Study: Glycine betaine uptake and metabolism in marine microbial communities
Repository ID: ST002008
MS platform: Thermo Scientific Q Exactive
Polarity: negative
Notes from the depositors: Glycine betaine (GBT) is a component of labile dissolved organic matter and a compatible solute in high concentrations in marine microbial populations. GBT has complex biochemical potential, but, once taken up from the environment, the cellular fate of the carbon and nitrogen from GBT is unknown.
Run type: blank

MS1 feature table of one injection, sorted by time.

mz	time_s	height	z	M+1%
163.0618	694	3.2e5	-	-
99.0189	694	3.0e5	-	-
111.0553	694	2.3e5	-	-
138.0663	694	2.3e5	-	-
125.0346	694	2.2e5	-	-
177.0775	694	1.9e5	-	-
189.0774	694	1.6e5	-	-
116.9334	694	1.5e5	-	-
199.1699	694	1.0e5	-	-
157.0116	695	1.4e5	-	-
237.1244	695	1.3e5	-	-
96.0080	695	1.0e5	-	-
108.0192	696	1.9e5	-	-
187.0618	696	1.7e5	-	-
125.8991	696	1.3e5	-	-
120.0556	697	5.7e5	-	-
147.0668	697	3.3e5	-	-
186.0780	697	2.3e5	-	-
173.0826	697	1.8e5	-	-
121.0397	697	1.4e5	-	-
118.0400	698	2.9e5	-	-
214.9334	698	1.4e5	-	-
146.0714	698	1.1e5	-	-
129.0911	699	1.4e5	-	-
265.9100	699	1.0e5	-	-
190.9744	699	1.4e5	-	-
88.0029	700	1.4e5	-	-
133.9842	700	1.2e5	-	-
188.9538	701	1.4e5	-	-
96.9763	701	9.0e4	-	-
101.0344	704	9.9e4	-	-
134.9809	704	8.6e4	-	-
60.8696	705	6.6e5	-	-
61.0175	705	4.3e5	-	-
227.9554	705	2.0e5	-	-
139.0315	705	1.1e5	-	-
112.9981	707	1.2e5	-	-
122.9678	708	4.5e5	-	-
105.9348	708	2.0e5	-	-
100.0393	708	1.2e5	-	-
135.9443	708	1.0e5	-	-
61.0269	709	3.1e5	-	-
138.0188	709	1.9e5	-	-
80.9156	709	1.6e5	-	-
175.0617	710	2.5e5	-	-
162.0665	710	2.5e5	-	-
124.0506	710	1.8e5	-	-
237.1244	710	1.2e5	-	-
61.0359	711	3.2e5	-	-
85.0283	711	1.3e5	-	-
60.8696	712	7.7e5	-	-
60.9568	712	3.4e5	-	-
352.1464	714	4.9e5	-	-
341.1092	714	4.5e5	-	-
375.1316	714	2.9e5	-	-
375.1192	714	1.7e5	-	-
416.1452	715	4.0e5	-	-
92.0495	715	2.0e5	-	-
227.9542	715	1.7e5	-	-
198.0781	715	1.6e5	-	-
146.0715	715	1.5e5	-	-
355.1539	715	1.5e5	-	-
88.0028	716	1.5e5	-	-
61.0269	717	2.8e5	-	-
80.0106	717	2.0e5	-	-
137.0347	717	1.1e5	-	-
129.0911	718	1.2e5	-	-
74.0235	719	2.2e5	-	-
114.0186	719	1.6e5	-	-
120.0557	720	4.7e5	-	-
122.0349	720	3.4e5	-	-
133.0510	720	3.3e5	-	-
147.0668	720	3.0e5	-	-
90.0086	720	1.4e5	-	-
101.0233	721	1.2e5	-	-
161.0449	722	3.7e5	-	-
60.9676	722	3.3e5	-	-
72.0079	723	1.8e5	-	-
63.9995	723	1.7e5	-	-
107.0240	723	1.3e5	-	-
145.0511	724	6.6e5	-	-
112.9982	724	1.9e5	-	-
141.0007	724	1.6e5	-	-
227.9572	725	2.1e5	-	-
95.9790	725	1.5e5	-	-
61.0270	726	3.4e5	-	-
190.9744	726	1.3e5	-	-
96.9590	726	1.1e5	-	-
210.0591	727	2.0e5	-	-
99.0188	727	1.6e5	-	-
110.0349	727	1.4e5	-	-
162.9593	728	1.2e5	-	-
100.0393	728	1.1e5	-	-
144.0559	728	9.5e4	-	-
186.0780	729	2.7e5	-	-
61.0047	729	2.5e5	-	-
147.0667	729	1.9e5	-	-
149.0459	729	1.4e5	-	-
102.0549	729	1.2e5	-	-
100.0029	729	9.8e4	-	-
280.9058	730	2.1e5	-	-
272.9244	730	1.1e5	-	-
61.0026	731	3.2e5	-	-
85.0284	732	1.6e5	-	-
99.0189	735	1.3e5	-	-
61.0359	736	3.2e5	-	-
222.9148	736	2.1e5	-	-
115.0390	738	1.8e5	-	-
61.0101	739	1.6e5	-	-
84.0079	740	2.5e5	-	-
171.0155	740	7.1e5	-	-
60.9567	740	3.5e5	-	-
77.0535	740	2.9e5	-	-
120.0376	740	1.3e5	-	-
192.9975	740	1.2e5	-	-
105.9348	742	1.2e5	-	-
147.0291	743	4.0e5	-	-
188.9539	743	1.3e5	-	-
60.9667	744	7.7e5	-	-
227.9587	744	2.1e5	-	-
156.9424	745	2.2e5	-	-
100.0029	746	1.7e5	-	-
102.0549	746	1.2e5	-	-
180.9575	747	4.4e5	-	-
60.9782	747	2.1e5	-	-
171.0669	748	3.9e5	-	-
312.9023	748	1.1e5	-	-
101.0345	748	1.1e5	-	-
132.9834	749	4.0e5	-	-
73.0283	749	2.7e5	-	-
65.0134	750	7.1e5	-	-
131.0354	750	6.4e5	-	-
148.0508	750	5.7e5	-	-
122.0350	750	4.8e5	-	-
175.0621	750	3.5e5	-	-
124.0507	750	3.5e5	-	-
107.0434	750	3.5e5	-	-
110.0349	750	3.2e5	-	-
107.0240	750	2.6e5	-	-
147.0668	750	2.4e5	-	-
108.0193	750	2.4e5	-	-
177.0776	750	2.3e5	-	-
162.0666	750	2.1e5	-	-
144.0559	750	1.9e5	-	-
149.0461	750	1.8e5	-	-
172.0623	750	1.7e5	-	-
134.9810	752	1.2e5	-	-
129.0912	753	1.5e5	-	-
133.9841	753	9.4e4	-	-
61.0047	754	1.7e5	-	-
105.9348	754	1.4e5	-	-
238.9486	757	2.7e5	-	-
138.0664	758	2.4e5	-	-
206.9522	758	2.1e5	-	-
173.0827	758	1.6e5	-	-
80.9156	759	1.5e5	-	-
214.9336	759	1.1e5	-	-
60.9568	760	3.7e5	-	-
190.9745	760	1.5e5	-	-
166.0220	762	1.6e5	-	-
112.9845	762	1.3e5	-	-
88.0029	762	1.3e5	-	-
101.0345	762	1.1e5	-	-
121.0285	763	4.7e5	-	-
415.1114	763	1.6e5	-	-
375.1316	764	2.7e5	-	-
60.8696	765	7.6e5	-	-
352.1464	766	5.2e5	-	-
375.1191	766	2.2e5	-	-
210.0592	766	2.0e5	-	-
101.0233	766	1.9e5	-	-
355.1539	766	1.3e5	-	-
227.9571	767	2.1e5	-	-
114.9352	767	2.1e5	-	-
92.0495	767	2.0e5	-	-
87.0189	767	1.8e5	-	-
103.0026	768	4.5e5	-	-
61.0368	769	1.6e5	-	-
206.9521	771	1.4e5	-	-
60.8697	772	7.4e5	-	-
186.0781	772	5.5e5	-	-
133.0133	772	4.2e5	-	-
65.0134	773	6.4e5	-	-
82.0287	773	5.9e5	-	-
86.0236	773	3.9e5	-	-
61.0270	773	3.2e5	-	-
76.9902	773	3.1e5	-	-
99.0189	773	2.5e5	-	-
65.9972	773	2.3e5	-	-
108.0192	773	2.3e5	-	-
60.9737	773	2.2e5	-	-
92.0243	774	6.9e5	-	-
163.0618	774	6.4e5	-	-
122.0350	774	6.3e5	-	-
68.0130	774	5.3e5	-	-
66.0086	774	4.8e5	-	-
95.0240	774	3.4e5	-	-
149.0460	774	3.1e5	-	-
146.0717	774	2.9e5	-	-
97.0396	774	2.9e5	-	-
